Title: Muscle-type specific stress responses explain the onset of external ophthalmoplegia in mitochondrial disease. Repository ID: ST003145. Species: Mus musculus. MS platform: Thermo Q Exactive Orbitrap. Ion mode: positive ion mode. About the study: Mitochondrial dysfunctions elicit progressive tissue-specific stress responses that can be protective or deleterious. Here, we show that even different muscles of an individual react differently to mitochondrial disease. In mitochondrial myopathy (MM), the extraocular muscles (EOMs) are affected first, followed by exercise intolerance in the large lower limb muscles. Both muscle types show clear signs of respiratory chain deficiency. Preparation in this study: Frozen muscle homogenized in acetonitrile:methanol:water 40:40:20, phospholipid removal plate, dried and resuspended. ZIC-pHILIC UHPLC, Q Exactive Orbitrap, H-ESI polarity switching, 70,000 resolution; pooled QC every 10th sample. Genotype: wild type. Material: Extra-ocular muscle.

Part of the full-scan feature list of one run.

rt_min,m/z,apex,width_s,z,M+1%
15.43,104.136,1.8e5,11,-,-
15.43,104.115,1.5e5,13,-,-
15.43,104.117,1.2e5,18,-,-
15.45,148.097,4.1e5,165,-,-
15.47,104.135,2.2e5,21,-,-
15.51,104.071,1.6e6,52,-,-
15.51,88.076,8.0e5,270,1,6
15.51,104.111,6.3e5,19,-,-
15.51,61.040,5.6e5,125,-,-
15.51,104.104,5.4e5,8,-,-
15.51,104.112,3.3e5,20,-,-
15.53,189.135,7.6e5,18,1,8
15.55,136.022,5.1e5,43,-,-
15.57,123.055,7.7e5,173,-,-
15.57,72.081,4.6e5,163,1,7
15.57,118.082,1.5e5,27,-,-
15.59,180.105,2.6e5,27,-,-
15.73,76.076,5.3e5,25,-,-
15.75,103.087,1.1e5,26,-,-
15.77,136.022,4.4e5,12,-,-
15.83,233.924,1.2e5,34,-,-
15.85,114.066,2.0e6,13,-,-
15.85,139.018,1.3e6,90,-,-
15.89,147.113,1.2e6,5,-,-
15.93,265.112,1.4e5,43,-,-
15.93,115.087,1.1e5,33,-,-
15.95,83.060,1.3e6,11,-,-
15.95,136.022,4.0e5,19,-,-
15.95,74.094,1.5e5,29,-,-
15.99,112.087,5.0e5,12,-,-
16.03,123.055,6.8e5,18,-,-
16.07,114.066,1.9e6,7,-,-
16.07,257.153,2.3e5,72,-,-
16.07,147.106,1.1e5,7,-,-
16.07,212.085,9.9e4,50,-,-
16.09,191.103,1.0e6,18,1,8
16.09,185.069,4.1e5,18,1,8
16.09,169.095,3.2e5,21,1,8
16.11,129.102,2.2e5,15,-,-
16.11,293.218,1.6e5,12,-,-
16.11,148.110,1.2e5,13,-,-
16.11,210.109,9.0e4,20,-,-
16.11,212.087,8.5e4,14,-,-
16.11,315.188,8.5e4,13,-,-
16.15,84.081,7.1e5,18,1,6
16.15,358.200,4.8e5,13,-,-
16.15,147.107,1.0e5,18,-,-
16.17,128.071,1.7e5,31,-,-
16.17,147.119,1.2e5,14,-,-
16.17,251.135,9.5e4,20,-,-
16.19,226.086,1.3e5,21,-,-
16.19,267.113,1.3e5,21,-,-
16.19,212.106,1.2e5,36,-,-
16.19,324.063,1.1e5,21,-,-
16.21,267.059,1.2e5,24,-,-
16.30,164.067,4.9e5,402,-,-
16.30,180.044,1.5e5,396,-,-
16.34,59.061,1.5e6,24,-,-
16.36,83.060,1.3e6,31,-,-
16.36,139.123,3.4e5,8,-,-
16.48,58.065,1.8e5,5,-,-
16.50,164.128,1.3e5,25,-,-
16.52,136.022,4.3e5,6,-,-
16.52,118.082,1.9e5,53,-,-
16.52,184.090,1.3e5,21,-,-
16.52,112.084,1.1e5,25,-,-
16.64,104.071,1.2e6,21,-,-
16.64,104.107,6.8e5,9,-,-
16.64,58.065,1.9e5,11,-,-
16.66,113.084,1.1e5,73,-,-
16.68,119.090,8.0e5,238,-,-
16.74,58.065,1.8e5,12,-,-
16.76,175.111,1.7e5,7,-,-
16.80,70.065,2.1e5,27,-,-
16.82,61.040,5.4e5,23,-,-
16.82,95.060,5.3e5,36,1,7
16.82,176.116,4.6e5,18,1,6
16.82,130.098,2.3e5,20,-,-
16.82,213.075,1.4e5,14,-,-
16.84,219.109,8.2e5,18,1,8
16.84,158.092,7.2e5,13,1,8
16.84,136.022,4.2e5,17,-,-
16.84,139.123,3.8e5,27,-,-
16.84,197.101,1.6e5,19,-,-
16.84,238.115,1.2e5,20,-,-
16.84,118.091,8.6e4,24,-,-
16.84,352.069,8.5e4,15,-,-
16.86,114.066,1.8e6,25,-,-
16.86,254.092,1.4e5,20,-,-
16.86,127.098,1.2e5,20,-,-
16.86,341.003,1.0e5,193,-,-
16.86,166.064,8.7e4,245,-,-
16.88,175.127,2.0e5,21,-,-
16.90,322.993,1.7e5,111,-,-
16.90,244.033,9.2e4,204,-,-
16.92,113.090,4.8e5,11,-,-
16.96,136.022,4.2e5,7,-,-
17.02,95.060,4.8e5,12,-,-
17.02,58.065,2.0e5,21,-,-
17.08,300.983,1.2e5,166,-,-
17.14,316.961,1.2e5,154,-,-
17.15,114.066,1.7e6,8,-,-
17.15,61.040,5.2e5,18,-,-
17.17,83.060,1.1e6,42,-,-
17.17,95.060,4.3e5,48,-,-
17.29,217.951,9.1e4,239,-,-
17.31,114.066,1.8e6,30,-,-
17.31,104.071,1.3e6,27,-,-
17.31,139.018,1.3e6,111,-,-
17.31,69.045,3.2e5,68,-,-
17.31,143.040,2.9e5,107,-,-
17.35,275.934,9.7e4,157,-,-
17.37,118.082,1.1e5,49,-,-
17.43,139.123,3.2e5,24,-,-
17.43,58.065,1.7e5,26,-,-
17.45,118.083,9.8e4,11,-,-
17.49,136.022,4.2e5,20,-,-
17.51,203.007,5.6e5,247,1,12
17.65,136.022,4.3e5,18,-,-
17.65,118.090,1.2e5,18,-,-
17.65,118.082,1.1e5,8,-,-
17.67,139.123,3.2e5,14,-,-
17.75,260.011,1.6e5,245,-,-
17.77,74.095,8.5e4,18,-,-
17.79,143.040,3.1e5,20,-,-
17.85,104.071,1.2e6,38,-,-
17.87,176.961,1.3e5,200,-,-
17.91,61.040,5.9e5,50,-,-
17.91,132.077,4.9e5,5,-,-
17.91,118.082,1.2e5,76,-,-
17.93,58.065,1.9e5,20,-,-
17.97,136.022,4.7e5,11,-,-
18.01,83.060,7.9e5,13,-,-
18.01,148.097,3.0e5,11,-,-
18.03,104.071,1.2e6,20,-,-
18.03,139.123,3.6e5,22,-,-
18.05,58.065,1.7e5,6,-,-
18.07,255.097,1.5e5,48,-,-
18.09,97.991,6.1e5,193,-,-
18.23,59.061,1.3e6,33,-,-
18.25,114.066,1.8e6,84,-,-
18.25,123.040,1.0e6,251,-,-
18.25,83.060,8.5e5,27,-,-
18.25,139.123,3.7e5,14,-,-
18.25,69.045,3.0e5,135,-,-
18.27,139.018,1.2e6,33,-,-
18.27,74.094,9.3e4,26,-,-
18.29,132.077,8.0e5,5,-,-
18.37,139.018,1.3e6,48,-,-
18.37,139.123,3.6e5,19,-,-
18.37,58.065,1.8e5,29,-,-
18.39,136.022,5.0e5,10,-,-
18.49,97.991,6.4e5,25,-,-
18.49,221.017,8.9e4,236,-,-
18.49,212.085,8.6e4,45,-,-
18.65,136.022,5.0e5,10,-,-
18.65,58.065,1.8e5,12,-,-
18.69,132.077,4.5e5,5,-,-
18.71,139.123,3.9e5,8,-,-
18.73,83.060,6.1e5,15,-,-
18.77,59.061,1.2e6,12,-,-
18.84,137.071,4.9e5,14,-,-
18.86,97.991,6.7e5,41,-,-
18.88,136.022,4.8e5,8,-,-
18.88,139.123,3.7e5,11,-,-
18.88,276.975,1.3e5,249,-,-
18.92,118.092,8.6e4,6,-,-
18.96,104.071,1.2e6,32,-,-
18.96,61.040,6.7e5,23,-,-
18.98,59.061,1.3e6,53,-,-
18.98,137.071,6.7e5,13,1,9
18.98,136.022,5.1e5,11,-,-
18.98,139.123,3.9e5,6,-,-
18.98,118.082,1.3e5,6,-,-
19.10,83.060,5.5e5,26,-,-
19.12,137.071,7.0e5,14,-,-
19.12,118.082,1.0e5,16,-,-
19.14,139.018,1.2e6,7,-,-
19.24,58.065,1.8e5,7,-,-
19.28,132.077,3.6e5,6,-,-
19.30,136.022,5.3e5,33,-,-
19.30,139.123,4.2e5,18,-,-
19.32,104.071,1.3e6,7,-,-
19.32,139.018,1.2e6,7,-,-
19.32,118.082,1.3e5,35,-,-
19.32,212.085,1.0e5,45,-,-
19.32,177.958,9.8e4,249,-,-
19.36,139.123,4.0e5,5,-,-
19.38,58.065,1.8e5,11,-,-
19.40,114.066,1.6e6,14,-,-
19.42,83.060,5.0e5,12,-,-
19.50,83.060,3.9e5,5,-,-
19.52,139.018,1.2e6,14,-,-
19.52,104.071,1.1e6,8,-,-
19.60,60.056,1.1e6,70,1,1
19.60,104.071,1.1e6,10,-,-
19.60,83.060,4.9e5,11,-,-
19.60,139.123,3.9e5,10,-,-
19.68,139.018,1.4e6,7,-,-
19.68,218.984,7.6e5,284,-,-
